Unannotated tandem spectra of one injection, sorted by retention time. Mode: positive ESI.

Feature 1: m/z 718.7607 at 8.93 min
250.140	52
264.118	51
309.166	59
362.189	43
373.244	74
419.249	100
500.342	54
516.341	48
520.255	44
546.349	64
562.346	71
618.370	63
619.380	56
620.381	88

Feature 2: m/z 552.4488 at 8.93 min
396.267	64
397.266	20
398.262	29
432.241	100
433.242	35
434.239	67
435.241	29
436.237	22
514.247	86
515.251	32
516.243	58
517.245	28
518.240	15
550.221	68

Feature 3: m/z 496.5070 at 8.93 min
398.280	28
399.284	17
400.280	17
426.280	14
428.279	9
434.255	34
435.265	10
436.253	31
437.253	14
458.298	10
462.247	16
464.245	19
494.277	10
494.563	100

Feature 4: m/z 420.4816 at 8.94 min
195.066	15
242.848	12
263.160	15
269.770	13
295.192	45
313.205	33
331.218	37
332.215	14
338.304	100
339.307	63
341.320	12
347.717	12
347.847	13
388.273	14

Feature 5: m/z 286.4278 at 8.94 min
100.074	28
202.106	37
220.932	23
250.048	31
258.245	31
268.298	30
280.259	27
284.130	24
284.289	100

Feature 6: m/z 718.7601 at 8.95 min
206.150	51
210.144	89
292.147	43
292.181	37
309.167	41
373.244	37
406.275	51
419.249	100
420.251	62
518.340	32
519.337	53
562.343	46
618.372	74
620.380	40

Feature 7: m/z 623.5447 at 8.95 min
226.953	34
494.289	100
495.284	36
503.248	45
513.221	31
531.237	74
533.249	35
549.245	49
550.252	52
551.264	32
559.229	38
605.277	44
620.398	34
621.273	66

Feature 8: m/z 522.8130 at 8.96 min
182.118	25
251.182	24
297.231	24
313.193	21
344.201	27
362.311	22
400.283	100
401.279	48
402.288	25
467.740	22
482.286	66
483.283	37
519.249	32
520.259	65

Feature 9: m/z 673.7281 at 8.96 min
224.171	45
288.923	44
326.131	46
497.194	44
508.254	45
569.259	65
579.483	50
613.240	53
641.236	47
670.300	100
671.298	74
671.386	48
671.448	42
671.916	47

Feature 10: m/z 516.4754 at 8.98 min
144.099	2
362.303	14
363.306	5
398.281	74
399.283	16
400.279	19
401.282	6
434.260	5
444.305	5
445.308	3
480.284	100
481.287	31
482.281	33
483.284	6

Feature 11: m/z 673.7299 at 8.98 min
288.927	46
297.180	53
305.230	55
374.179	46
406.948	49
473.971	56
518.208	52
569.264	48
632.995	46
639.148	55
644.279	54
670.288	100
670.939	47
671.934	52

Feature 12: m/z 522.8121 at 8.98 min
191.049	23
213.167	21
255.143	23
266.129	29
270.317	25
400.278	73
401.284	51
402.287	26
482.283	100
483.288	46
484.279	23
520.258	54
520.581	27
521.258	42

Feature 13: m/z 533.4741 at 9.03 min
447.213	22
470.221	21
471.178	19
476.216	19
487.256	18
496.260	18
500.220	38
501.221	30
504.368	22
505.257	30
507.278	30
515.245	100
516.245	99
517.249	31

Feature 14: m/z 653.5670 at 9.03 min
158.961	35
331.239	30
344.205	29
475.224	35
491.200	35
501.187	37
534.227	35
551.257	35
561.247	100
562.253	75
575.260	29
580.259	31
589.239	39
636.289	38

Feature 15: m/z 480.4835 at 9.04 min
157.964	5
255.146	6
267.120	5
364.318	100
365.325	23
366.337	6
371.164	7
398.281	7
400.296	9
408.318	5
438.258	6
446.323	54
447.325	16
478.361	7

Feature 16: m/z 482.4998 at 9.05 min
156.101	2
316.806	2
327.916	2
364.319	100
365.323	33
366.327	6
400.296	16
401.300	8
402.292	6
403.285	3
446.321	69
447.325	17
448.332	3
480.515	5

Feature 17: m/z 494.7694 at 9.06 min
113.059	29
162.112	56
226.951	33
362.305	46
398.280	100
400.279	42
401.279	34
426.277	61
434.259	92
435.267	57
436.253	70
458.207	41
462.251	57
464.249	62

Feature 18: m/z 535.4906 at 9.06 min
226.947	27
434.248	46
435.248	74
447.221	100
448.223	49
461.231	25
463.274	27
475.232	28
506.231	35
507.271	85
508.276	48
515.240	40
532.535	25
533.249	80

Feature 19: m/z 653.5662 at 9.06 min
463.212	25
475.211	25
476.211	20
489.176	18
504.216	17
505.218	23
533.215	21
535.228	18
561.248	100
562.253	62
563.259	21
564.262	18
635.288	68
636.283	49

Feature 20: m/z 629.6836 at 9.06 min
312.120	90
317.264	100
327.332	66
346.308	74
347.313	72
380.351	65
381.062	88
403.468	87
414.088	81
511.372	68
522.219	75
559.343	87
560.802	74
627.410	78

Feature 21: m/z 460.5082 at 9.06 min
102.091	11
162.109	29
163.114	11
364.319	100
365.322	38
392.313	42
393.316	18
400.296	88
401.299	30
402.296	31
403.291	15
428.291	47
429.291	15
430.289	23

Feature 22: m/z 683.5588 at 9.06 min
321.205	33
353.300	32
460.215	34
478.219	38
553.291	40
578.243	38
587.226	32
596.262	46
605.239	71
606.239	96
607.249	35
665.260	100
666.271	41
680.307	39

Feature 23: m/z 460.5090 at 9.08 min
120.100	6
162.110	11
327.224	5
364.318	71
365.320	22
366.322	5
392.316	27
393.316	14
400.296	100
401.298	14
402.294	23
428.291	30
429.291	13
430.287	9

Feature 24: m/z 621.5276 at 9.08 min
475.215	51
485.240	63
487.215	54
501.222	83
502.233	88
513.226	46
529.222	100
531.237	83
547.233	42
548.233	47
549.247	43
559.236	52
603.263	56
604.257	43

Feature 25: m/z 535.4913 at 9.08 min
262.925	19
362.695	20
429.787	20
433.200	59
434.211	24
434.239	27
435.249	38
436.253	20
447.216	48
490.281	20
507.274	100
508.282	26
516.243	24
533.259	50

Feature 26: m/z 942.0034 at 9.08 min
364.318	48
365.324	12
400.293	27
401.299	4
402.291	7
446.322	77
447.327	26
448.325	4
482.299	100
483.301	29
484.300	34
484.373	4
485.300	9
486.307	3

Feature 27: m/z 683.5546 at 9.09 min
479.211	41
479.241	41
516.213	44
533.219	50
579.249	55
580.261	63
587.213	42
605.239	100
606.247	60
607.252	55
621.263	41
635.360	43
647.251	44
665.267	75

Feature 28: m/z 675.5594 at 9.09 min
119.082	32
146.122	39
156.091	32
217.103	31
299.107	35
391.204	31
458.223	37
485.717	32
487.275	31
503.238	36
567.248	42
601.244	100
629.234	60
673.450	33

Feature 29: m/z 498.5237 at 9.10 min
144.102	10
226.949	39
398.280	19
400.281	22
435.258	13
436.258	29
437.261	22
438.299	36
464.250	17
495.281	11
495.567	39
495.840	13
496.300	100
496.568	25

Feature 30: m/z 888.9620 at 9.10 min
224.158	6
246.101	7
327.226	6
363.182	7
378.190	8
482.300	8
491.264	8
505.287	8
548.269	7
618.373	100
619.373	33
620.383	12
632.401	8
843.807	6

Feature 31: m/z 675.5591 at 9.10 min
156.953	51
226.953	46
293.184	44
323.206	38
325.101	37
334.224	38
339.210	44
357.255	40
360.285	39
363.207	37
541.091	37
601.245	100
602.247	68
673.453	40

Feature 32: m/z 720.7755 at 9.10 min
278.171	43
373.248	45
407.278	45
419.250	87
438.261	51
463.198	44
500.348	67
518.365	43
519.338	62
535.299	44
546.347	100
618.371	96
619.384	57
718.456	94

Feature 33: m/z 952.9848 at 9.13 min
226.951	19
400.291	22
438.291	24
446.314	15
482.299	50
483.302	33
484.305	17
494.563	100
495.567	38
496.303	84
497.305	23
498.272	18
498.315	64
618.371	70

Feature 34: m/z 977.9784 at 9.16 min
398.279	50
400.289	43
446.322	21
480.283	94
481.288	23
482.294	90
483.303	26
484.296	31
516.259	100
517.265	42
518.258	100
519.260	28
520.253	17
522.595	49

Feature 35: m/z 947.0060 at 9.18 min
364.320	32
365.323	14
400.296	29
401.300	13
402.294	26
403.298	8
446.323	61
447.327	23
448.329	6
482.300	87
483.304	50
484.299	100
485.301	33
486.302	4

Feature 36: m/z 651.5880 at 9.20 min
461.231	6
515.241	6
517.261	4
533.254	5
561.285	83
562.287	39
563.289	7
574.286	4
589.279	100
590.283	48
591.289	33
592.295	11
601.279	13
602.283	10

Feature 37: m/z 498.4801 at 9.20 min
364.320	53
398.282	44
400.282	53
401.288	46
436.248	55
462.296	100
463.297	50
464.283	36
495.565	60
495.836	44
496.303	51
496.369	41
496.571	62
496.836	27

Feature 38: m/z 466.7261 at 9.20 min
182.056	37
364.314	41
365.323	99
366.324	65
393.316	40
394.197	43
394.320	42
402.293	33
403.295	55
404.301	100
426.346	33
432.293	46
463.317	41
464.318	42

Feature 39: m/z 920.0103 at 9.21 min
162.110	10
364.319	24
365.321	11
392.311	11
400.294	52
401.300	24
402.293	19
424.339	9
428.292	21
429.295	7
460.317	100
461.319	21
462.311	32
463.315	9

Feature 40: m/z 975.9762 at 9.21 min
364.320	88
398.280	41
400.286	16
446.322	79
447.327	23
480.283	73
481.285	28
482.295	100
483.305	41
484.297	44
516.260	91
517.265	39
518.256	67
522.597	21

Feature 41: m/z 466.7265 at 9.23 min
340.002	33
364.316	32
365.325	100
366.326	99
394.191	50
394.320	39
395.202	34
396.196	39
403.295	57
404.298	89
430.169	40
432.162	36
432.302	34
464.325	58

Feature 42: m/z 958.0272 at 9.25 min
364.319	15
365.322	5
438.296	14
439.301	4
446.322	29
447.325	15
482.300	30
483.301	10
484.298	8
494.565	5
496.302	4
498.318	100
499.321	25
500.323	6

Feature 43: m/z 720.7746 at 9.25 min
278.173	54
292.151	56
373.247	76
419.250	58
420.252	65
500.336	61
516.333	81
521.319	55
546.350	100
562.347	64
563.311	51
618.362	64
619.374	54
620.389	53

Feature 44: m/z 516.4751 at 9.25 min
240.137	8
362.299	16
363.317	8
398.280	100
399.284	52
400.275	50
401.283	25
435.257	8
480.284	97
481.285	23
482.282	33
483.279	9
514.292	25
514.333	11

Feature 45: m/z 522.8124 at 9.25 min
174.980	36
215.276	37
220.959	40
270.313	34
302.687	43
364.316	64
400.279	52
401.282	40
403.292	34
434.275	36
482.274	89
483.281	47
519.328	41
520.260	100

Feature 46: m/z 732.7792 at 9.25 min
167.054	30
168.113	29
206.146	36
207.149	33
224.164	32
309.164	34
433.266	100
463.310	32
482.294	31
560.366	59
561.362	31
576.358	44
591.349	32
634.400	56

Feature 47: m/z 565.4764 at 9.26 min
158.966	51
218.050	45
220.120	45
362.922	46
364.316	57
421.235	45
422.241	82
475.245	47
493.256	77
503.241	100
521.261	99
522.255	70
537.249	85
538.247	63

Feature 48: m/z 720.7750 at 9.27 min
206.150	54
226.946	33
263.119	33
364.319	37
373.247	54
419.253	100
420.251	46
482.295	31
519.337	34
533.364	31
546.354	34
618.375	39
619.383	31
620.391	40

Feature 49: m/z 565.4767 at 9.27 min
158.965	62
202.053	40
207.102	37
226.947	53
362.926	55
421.131	40
452.219	44
477.267	37
493.254	39
498.345	56
503.245	76
504.246	100
521.257	59
522.252	48

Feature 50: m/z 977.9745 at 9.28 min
364.319	40
365.322	27
398.279	30
446.322	100
447.327	35
480.281	29
482.296	100
483.301	25
484.298	32
516.261	51
517.265	21
518.260	47
519.263	18
522.596	38

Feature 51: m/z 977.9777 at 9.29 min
364.319	41
398.278	11
434.258	13
436.254	15
446.323	100
447.328	17
480.281	14
482.300	78
483.303	24
484.297	33
516.258	35
517.264	14
518.258	28
519.258	11

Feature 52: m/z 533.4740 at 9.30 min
105.068	40
276.234	45
398.281	48
434.252	95
447.271	38
459.215	67
460.223	58
461.229	86
461.270	87
470.219	41
474.231	100
475.242	69
505.253	83
531.244	52

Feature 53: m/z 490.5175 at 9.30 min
162.111	11
295.919	5
301.214	5
301.242	6
362.302	6
398.281	38
399.288	6
408.307	6
415.195	6
426.278	14
434.258	100
435.269	5
458.309	9
462.253	33

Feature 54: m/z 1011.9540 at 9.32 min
398.282	8
434.258	37
435.261	8
436.256	21
437.258	5
438.255	4
480.285	13
481.288	4
482.282	5
516.262	100
517.264	26
518.260	60
519.261	19
520.257	11

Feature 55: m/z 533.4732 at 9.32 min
434.260	40
436.247	33
446.245	38
461.266	30
473.236	32
474.237	58
476.253	38
496.258	32
500.206	42
500.743	26
505.258	100
516.263	24
517.217	25
531.244	27

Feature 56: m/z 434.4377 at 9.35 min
112.020	8
140.052	8
169.052	12
182.058	20
213.066	9
224.114	10
283.135	8
338.165	20
396.211	32
397.216	17
398.206	27
398.289	12
399.214	19
432.187	100

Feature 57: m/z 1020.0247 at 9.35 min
434.253	24
435.261	22
446.250	17
446.323	20
464.309	22
465.313	18
516.261	37
518.261	59
520.255	45
521.260	24
522.594	89
523.598	50
524.330	100
525.338	31

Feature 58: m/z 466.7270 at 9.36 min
95.085	47
125.017	34
180.083	42
324.682	33
396.193	52
403.299	54
425.344	38
428.172	36
430.167	36
432.311	100
433.168	52
433.311	90
464.229	42
464.313	38

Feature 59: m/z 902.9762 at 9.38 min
226.948	15
260.119	14
362.923	13
396.266	11
473.304	11
484.302	11
498.907	18
618.371	47
619.365	15
632.388	100
633.390	39
634.391	21
817.270	11
899.621	12

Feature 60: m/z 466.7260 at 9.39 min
270.320	20
279.033	25
293.263	21
333.282	20
365.318	31
385.234	21
394.194	33
403.288	32
405.321	23
430.171	69
431.284	26
432.308	100
433.307	35
464.319	22

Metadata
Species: Cyanobacteria
Instrument: maXis
Preparation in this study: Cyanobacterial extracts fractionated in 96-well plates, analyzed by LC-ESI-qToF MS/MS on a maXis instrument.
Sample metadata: method: LC-ESI-qToF MS/MS, maXis
Study: Cyanobacteria
Accession: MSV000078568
